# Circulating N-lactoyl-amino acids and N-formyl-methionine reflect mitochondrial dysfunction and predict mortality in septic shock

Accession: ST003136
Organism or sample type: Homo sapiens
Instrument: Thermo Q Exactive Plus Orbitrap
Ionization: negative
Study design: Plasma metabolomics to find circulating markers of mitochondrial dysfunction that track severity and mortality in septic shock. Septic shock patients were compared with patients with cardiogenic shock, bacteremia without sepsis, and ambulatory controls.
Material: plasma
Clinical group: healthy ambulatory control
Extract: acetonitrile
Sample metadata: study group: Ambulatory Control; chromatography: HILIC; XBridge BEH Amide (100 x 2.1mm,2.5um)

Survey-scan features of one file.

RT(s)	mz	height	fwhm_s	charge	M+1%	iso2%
110	283.086	4.5e4	6	-	-	-
110	857.518	4.0e4	6	-	-	-
110	450.262	4.0e4	13	-	-	-
110	747.566	3.3e4	5	-	-	-
111	117.030	6.1e5	12	-	-	-
111	171.103	1.8e5	36	-	-	-
111	243.992	1.7e5	13	-	-	-
111	95.025	1.7e5	114	-	-	-
111	861.549	3.5e4	5	-	-	-
112	213.044	3.3e5	11	1	7	-
112	331.061	1.1e5	12	-	-	-
112	174.056	8.7e4	16	-	-	-
112	109.029	5.8e4	23	-	-	-
112	407.244	5.7e4	20	-	-	-
112	101.981	5.2e4	10	-	-	-
112	133.051	5.0e4	12	-	-	-
112	169.048	4.1e4	10	-	-	-
112	439.374	3.9e4	7	-	-	-
112	239.129	2.8e4	11	-	-	-
112	154.051	2.8e4	17	-	-	-
112	196.029	2.7e4	5	-	-	-
112	120.038	2.7e4	30	-	-	-
113	130.066	4.8e5	15	1	9	-
113	164.035	3.8e5	12	-	-	-
113	113.097	1.9e5	19	-	-	-
113	162.020	1.1e5	11	-	-	-
113	367.037	7.6e4	11	-	-	-
113	268.997	5.9e4	12	-	-	-
113	114.999	4.9e4	5	-	-	-
113	211.084	4.8e4	15	-	-	-
113	295.807	4.8e4	91	-	-	-
113	446.087	4.4e4	5	-	-	-
113	78.986	4.1e4	8	-	-	-
113	428.302	3.1e4	5	-	-	-
113	119.947	2.9e4	7	-	-	-
114	188.072	5.1e5	19	-	-	-
114	183.066	1.2e5	18	-	-	-
114	113.024	1.1e5	15	-	-	-
114	197.118	7.8e4	18	-	-	-
114	325.102	7.3e4	13	-	-	-
114	216.078	6.8e4	15	-	-	-
114	178.015	4.4e4	11	-	-	-
114	168.981	3.8e4	11	-	-	-
114	538.352	3.8e4	23	-	-	-
114	180.038	3.3e4	17	-	-	-
114	177.056	3.1e4	23	-	-	-
116	159.118	1.9e5	22	1	14	-
116	149.061	1.4e5	19	-	-	-
116	163.028	6.4e4	11	-	-	-
116	83.037	5.1e4	8	-	-	-
116	213.017	5.0e4	11	-	-	-
116	199.018	4.7e4	11	-	-	-
116	222.992	4.7e4	12	-	-	-
116	166.984	3.5e4	22	-	-	-
116	257.176	2.9e4	17	-	-	-
117	254.982	8.5e5	8	1	8	4
117	186.077	7.2e4	15	-	-	-
117	175.025	4.8e4	13	-	-	-
117	196.994	4.0e4	12	-	-	-
117	213.078	3.7e4	80	-	-	-
117	158.082	3.6e4	11	-	-	-
118	87.045	4.8e5	21	-	-	-
118	153.056	1.2e5	15	-	-	-
118	175.113	8.5e4	23	-	-	-
118	189.075	5.5e4	18	-	-	-
118	182.032	4.5e4	13	-	-	-
118	211.030	3.8e4	6	-	-	-
118	604.327	3.5e4	31	-	-	-
118	102.010	3.2e4	23	-	-	-
118	117.929	3.0e4	8	-	-	-
119	179.035	2.9e5	18	-	-	-
119	172.958	1.5e5	15	-	-	-
119	227.129	1.5e5	11	-	-	-
119	127.076	1.1e5	22	-	-	-
119	160.040	1.0e5	13	-	-	-
119	221.067	9.5e4	12	-	-	-
119	200.129	8.5e4	12	-	-	-
119	429.234	8.2e4	16	-	-	-
119	96.970	5.8e4	13	-	-	-
119	197.022	3.9e4	5	-	-	-
119	237.113	3.5e4	13	-	-	-
119	95.980	3.4e4	16	-	-	-
119	109.066	3.4e4	11	-	-	-
119	271.094	3.3e4	11	-	-	-
119	143.035	3.3e4	10	-	-	-
119	634.373	3.1e4	8	-	-	-
119	417.119	3.0e4	39	-	-	-
119	379.140	2.7e4	23	-	-	-
120	197.043	1.6e5	15	-	-	-
120	584.357	9.8e4	30	-	-	-
120	242.176	9.7e4	18	-	-	-
120	582.341	8.1e4	17	-	-	-
120	517.287	7.4e4	18	-	-	-
120	473.260	7.0e4	16	-	-	-
120	125.036	6.3e4	18	-	-	-
120	155.033	5.6e4	12	-	-	-
120	451.307	5.1e4	24	-	-	-
120	171.056	4.9e4	38	-	-	-
120	147.045	4.8e4	22	-	-	-
120	132.996	4.2e4	12	-	-	-
